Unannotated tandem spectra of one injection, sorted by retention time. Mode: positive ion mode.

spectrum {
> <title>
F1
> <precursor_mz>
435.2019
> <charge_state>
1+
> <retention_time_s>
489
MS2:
435.2061   999,
417.1886   167,
403.1757   135,
107.0859   130,
171.1171   114,
173.0967   112,
311.1659   111,
297.1492   105,
399.1783   102,
399.2189   101,
121.1015   99,
81.0703   98,
339.1604   97,
149.0966   93,
161.0965   93,
109.0649   92,
157.1017   91,
217.1229   91,
123.0808   90,
255.1386   87,
105.0701   86,
133.1016   85,
109.1017   84,
177.0915   80,
119.0859   80,
223.1489   78,
85.0652   78,
371.1860   77,
225.1288   75,
175.1125   75,
145.1018   75,
163.0760   74,
189.0913   74,
185.1331   73,
385.1629   72,
283.1694   72
}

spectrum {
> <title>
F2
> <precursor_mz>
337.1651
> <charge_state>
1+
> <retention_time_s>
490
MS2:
337.1693   999,
319.1539   532,
259.1334   478,
319.1917   474,
273.1481   441,
231.1380   436,
291.1589   436,
171.1174   418,
245.1532   400,
217.1240   393,
301.1802   390,
301.1441   365,
203.1063   355,
159.1178   350,
185.1331   350,
237.1116   347,
189.1277   345,
199.1120   337,
83.0495   335,
107.0857   335,
119.0859   330,
273.1852   320,
153.0551   309,
193.1222   303,
109.0648   294,
287.1287   286,
173.1327   279,
305.1386   278,
133.1014   270,
109.1014   270,
95.0859   269,
157.1017   264,
241.1224   263,
259.1703   259,
173.0962   256,
175.1123   254
}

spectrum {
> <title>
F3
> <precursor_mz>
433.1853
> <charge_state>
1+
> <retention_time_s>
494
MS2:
433.1806   999,
397.2041   154,
401.1557   116,
415.1636   101,
145.1010   95,
107.0854   95,
415.2118   93,
369.2055   90,
95.0854   73,
159.0805   73,
309.1462   69,
147.0805   68,
119.0853   65,
161.0951   65,
309.1844   62,
355.1882   61,
187.1108   60,
171.1168   60,
137.0595   60,
317.1363   59,
109.1012   59,
355.1521   59,
157.1009   57,
203.1055   57,
183.1168   57,
205.0851   56,
341.1733   54,
389.1913   54,
185.1326   54,
197.1318   54,
195.1170   54,
177.0911   53,
209.1326   53,
357.1666   53,
159.1165   53,
173.0958   53
}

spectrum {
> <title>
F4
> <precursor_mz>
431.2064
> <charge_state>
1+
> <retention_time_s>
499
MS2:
413.1936   999,
107.0857   822,
353.1754   670,
119.0859   657,
145.1015   644,
307.1703   618,
109.0652   575,
109.1014   558,
121.1018   530,
235.1486   525,
293.1544   523,
173.0965   512,
149.0967   495,
395.1836   490,
187.1126   489,
105.0699   472,
161.0964   467,
143.0860   464,
339.1974   463,
283.1697   456,
171.1173   455,
265.1600   450,
159.1171   441,
385.2000   438,
321.1491   430,
307.1365   428,
185.0970   421,
227.1440   420,
95.0858   416,
269.1536   412,
147.1174   406,
131.0859   403,
135.0812   400,
199.1124   393,
241.1228   393,
203.1074   390
}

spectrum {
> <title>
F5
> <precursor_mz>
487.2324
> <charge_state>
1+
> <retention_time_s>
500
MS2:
487.2364   999,
469.2238   160,
119.0863   110,
159.1171   105,
107.0855   104,
151.0757   104,
123.0802   102,
157.1020   101,
95.0856   99,
161.0960   98,
452.2010   98,
135.0808   95,
133.1018   94,
171.1172   93,
161.0591   90,
137.0968   87,
217.0858   87,
105.0701   84,
95.0492   83,
81.0701   82,
121.1013   82,
145.1016   80,
147.1168   79,
151.1120   78,
147.0809   75,
109.1019   72,
185.0955   71,
175.0764   70,
149.0965   70,
211.1123   69,
215.1062   69,
163.0766   69,
211.1479   68,
173.1329   68,
177.1277   66,
307.1693   66
}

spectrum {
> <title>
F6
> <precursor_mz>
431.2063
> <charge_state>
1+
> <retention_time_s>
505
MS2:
413.1924   999,
399.1789   494,
133.1016   471,
109.0651   470,
325.1806   464,
119.0859   444,
367.1904   443,
187.1120   409,
107.0857   401,
105.0701   374,
121.1018   370,
335.1648   362,
149.0966   355,
95.0858   353,
307.1690   351,
145.1017   347,
239.1434   343,
161.0964   341,
395.1839   336,
387.1763   334,
157.1013   332,
131.0861   322,
339.1952   318,
175.1130   317,
371.1853   312,
81.0702   310,
159.1171   305,
269.1540   304,
353.1745   295,
189.1281   293,
143.0862   290,
229.1230   286,
159.0812   285,
177.0910   285,
225.1286   277,
309.1851   277
}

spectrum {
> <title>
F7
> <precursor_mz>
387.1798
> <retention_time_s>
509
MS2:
387.1791   999,
369.1693   107,
369.2076   66,
121.1015   59,
341.1759   56,
119.0858   52,
145.1015   51,
107.0857   49,
157.1018   47,
323.2024   46,
295.1718   46,
171.1173   45,
327.1591   45,
323.1631   42,
173.0963   42,
343.1898   41,
341.2130   41,
149.0966   41,
147.0803   38,
169.1019   37,
175.0760   37,
281.1551   37,
355.1539   36,
133.1016   36,
255.1383   36,
235.1485   35,
351.1573   35,
239.1440   34,
185.1331   34,
161.0965   33,
309.1500   33,
253.1228   33,
187.1119   32,
135.0804   32,
197.1335   32,
211.1126   32
}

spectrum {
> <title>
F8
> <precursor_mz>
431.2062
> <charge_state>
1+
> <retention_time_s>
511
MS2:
413.1914   999,
145.1015   697,
395.1832   648,
173.0965   621,
385.2009   602,
109.0650   595,
107.0855   558,
119.0858   548,
325.1796   534,
399.1829   533,
307.1694   523,
213.1268   489,
95.0856   485,
159.1169   485,
93.0702   480,
121.1015   476,
413.2386   475,
201.0915   469,
185.1334   468,
231.1384   467,
161.0969   446,
109.1013   446,
175.1120   434,
135.1172   422,
137.0966   421,
385.2423   419,
143.0861   417,
367.2294   410,
199.1122   409,
197.0962   409,
147.1171   409,
225.1635   405,
133.1019   399,
390.1641   396,
125.0601   389,
123.0804   389
}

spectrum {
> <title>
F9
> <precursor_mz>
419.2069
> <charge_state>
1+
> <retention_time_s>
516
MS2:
419.2128   999,
401.1956   187,
341.1756   152,
107.0857   145,
295.1691   135,
133.1016   124,
383.1847   123,
123.0810   121,
281.1531   121,
171.1169   116,
359.1864   113,
119.0857   109,
95.0858   107,
109.1013   103,
183.1178   102,
97.0650   102,
157.1017   101,
355.1926   99,
213.1278   98,
173.0965   97,
151.0762   96,
121.1013   91,
373.2017   90,
159.1172   90,
209.1332   85,
239.1440   85,
109.0649   82,
145.1018   80,
383.2249   79,
323.1665   79,
189.0911   78,
197.0965   77,
309.1854   77,
313.1800   76,
201.1286   75,
267.1381   75
}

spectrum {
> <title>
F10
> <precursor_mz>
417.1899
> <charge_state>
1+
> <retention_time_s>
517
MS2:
417.1888   999,
121.1012   90,
399.1797   86,
399.2188   80,
371.2222   78,
381.2079   75,
133.1013   73,
353.2091   71,
371.1855   65,
107.0855   65,
95.0856   65,
215.1071   62,
119.0856   61,
109.0647   60,
385.1633   58,
171.1167   57,
321.1494   57,
357.1690   56,
321.1845   56,
175.1117   55,
297.1478   54,
195.1168   54,
173.0965   52,
239.1421   51,
265.1229   51,
225.1278   51,
135.0803   50,
157.1013   50,
381.1667   49,
105.0702   49,
343.1905   48,
81.0699   47,
159.1169   47,
147.0806   45,
185.1317   45,
339.1588   44
}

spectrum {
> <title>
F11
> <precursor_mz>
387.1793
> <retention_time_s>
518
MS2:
387.1783   999,
369.1689   97,
369.2079   67,
281.1534   57,
327.1583   55,
355.1536   55,
341.1744   51,
323.2017   51,
119.0856   51,
323.1630   50,
159.1173   47,
209.1325   47,
145.1013   47,
313.1809   45,
199.1118   45,
109.0648   45,
121.1015   42,
171.1168   42,
253.1227   41,
169.1011   39,
341.2113   38,
295.1689   38,
309.1497   38,
249.1271   37,
267.1375   37,
309.1855   36,
107.0858   36,
211.1123   36,
133.1013   35,
185.1323   35,
151.0753   35,
81.0701   33,
351.1589   33,
299.1661   32,
201.1276   32,
175.0747   31
}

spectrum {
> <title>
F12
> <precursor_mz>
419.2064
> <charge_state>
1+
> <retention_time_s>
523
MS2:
401.1962   999,
133.1013   911,
341.1746   905,
109.1013   852,
109.0650   823,
383.1456   811,
359.1858   799,
355.1927   774,
135.0806   768,
107.0857   758,
157.1014   738,
171.1170   698,
121.1015   620,
145.1013   611,
159.0808   608,
187.1119   572,
271.1683   572,
373.1996   570,
295.1700   567,
217.1229   567,
159.1176   557,
383.1862   555,
183.1170   553,
197.1326   547,
119.0857   544,
402.1989   539,
277.1586   526,
175.1118   523,
173.0964   517,
209.1317   511,
401.2390   503,
95.0856   502,
149.0964   496,
369.1701   496,
345.1690   493,
213.1268   491
}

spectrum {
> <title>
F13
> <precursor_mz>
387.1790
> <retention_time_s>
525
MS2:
387.1784   999,
369.2074   93,
369.1687   88,
109.0650   70,
145.1016   62,
159.0808   61,
135.0808   60,
157.1011   57,
107.0855   57,
341.2116   56,
323.1633   55,
295.1698   55,
119.0858   54,
355.1526   54,
323.2012   54,
121.1012   54,
95.0858   54,
171.1171   53,
133.1010   50,
165.0918   50,
175.0760   50,
341.1739   50,
213.1273   48,
105.0701   48,
187.1117   46,
255.1377   45,
327.1596   45,
309.1841   43,
183.1173   42,
211.1127   42,
123.0803   42,
227.1438   42,
229.1222   41,
253.1602   41,
351.1971   41,
209.1327   40
}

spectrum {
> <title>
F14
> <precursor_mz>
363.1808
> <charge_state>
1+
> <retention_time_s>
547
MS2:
363.1785   999,
345.1711   420,
285.1486   320,
345.2036   316,
317.1747   282,
299.1642   263,
271.1697   250,
95.0858   242,
327.1591   241,
107.0857   237,
171.1174   225,
243.1385   223,
299.2006   209,
285.1857   209,
133.1015   202,
327.1968   195,
257.1542   188,
121.1013   186,
197.1328   185,
119.0858   178,
169.1015   177,
201.1275   177,
123.0808   176,
183.1168   172,
271.1332   171,
145.1015   170,
173.1329   170,
303.1601   168,
300.1684   165,
225.1278   164,
331.1539   164,
185.1331   163,
143.0862   158,
147.0810   157,
317.2123   156,
229.1231   153
}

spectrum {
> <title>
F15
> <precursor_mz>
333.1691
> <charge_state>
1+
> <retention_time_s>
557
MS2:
333.1681   999,
315.1956   100,
287.2007   83,
287.1644   75,
315.1593   68,
297.1851   56,
171.1173   55,
213.1275   54,
107.0858   54,
269.1564   51,
185.1327   50,
157.1012   46,
133.1016   45,
95.0859   44,
227.1442   44,
255.1382   44,
241.1587   42,
273.1487   42,
269.1901   42,
121.1014   41,
199.1120   41,
187.1121   40,
173.1332   40,
273.1848   37,
199.1485   37,
159.1172   37,
105.0700   37,
297.1488   36,
161.0966   36,
241.1228   36,
185.0967   35,
135.0804   35,
145.1017   35,
109.1012   35,
231.1385   34,
175.1124   34
}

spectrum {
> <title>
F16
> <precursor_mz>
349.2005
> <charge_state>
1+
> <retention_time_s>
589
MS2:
349.1993   999,
331.1909   163,
313.1805   147,
111.0443   140,
271.1693   138,
133.1013   136,
121.1012   131,
95.0859   125,
317.1748   120,
107.0854   115,
123.0807   114,
119.0857   112,
289.1800   107,
135.1171   102,
109.1014   98,
109.0650   98,
285.1841   96,
303.1963   95,
243.1750   95,
81.0701   92,
257.1543   91,
314.1830   87,
105.0700   86,
225.1649   85,
215.1070   85,
201.1284   83,
183.1175   82,
173.0963   82,
173.1327   80,
187.1120   78,
145.1016   77,
332.1943   76,
253.1587   76,
299.1647   75,
211.1478   70,
149.0966   69
}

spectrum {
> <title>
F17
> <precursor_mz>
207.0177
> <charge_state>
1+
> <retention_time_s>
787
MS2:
115.9643   999,
133.9749   452,
184.0018   160,
156.9910   102,
165.9913   83,
116.9721   75,
207.0178   23,
138.9803   19,
148.0871   16,
165.1137   15,
190.0982   14,
142.9754   12,
102.9565   12,
84.9459   11
}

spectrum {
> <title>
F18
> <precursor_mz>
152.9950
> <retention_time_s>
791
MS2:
89.0021   999,
111.9685   673,
98.0074   506,
112.0181   420,
100.0145   367,
129.9792   332,
117.9596   274,
135.9703   162,
101.0114   160,
88.0044   154,
88.9525   148,
140.9756   118,
98.0175   95,
97.0097   90,
109.0195   74,
79.9966   73,
130.0166   52,
111.0203   52,
152.9948   52,
115.9641   52,
127.9897   49,
118.9677   46,
106.9631   41,
133.9745   35,
88.0233   33,
107.0124   29,
110.0169   29,
91.0087   25,
138.9802   25,
102.0222   21,
126.9721   20,
78.9993   16,
118.9846   16,
107.0856   15,
107.0012   14
}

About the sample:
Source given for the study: environmental samples
Acquired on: Q Exactive
Sample: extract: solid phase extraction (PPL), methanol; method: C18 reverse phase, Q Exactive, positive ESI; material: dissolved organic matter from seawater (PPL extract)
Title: Lab ETNP 2017 and 2018
Accession: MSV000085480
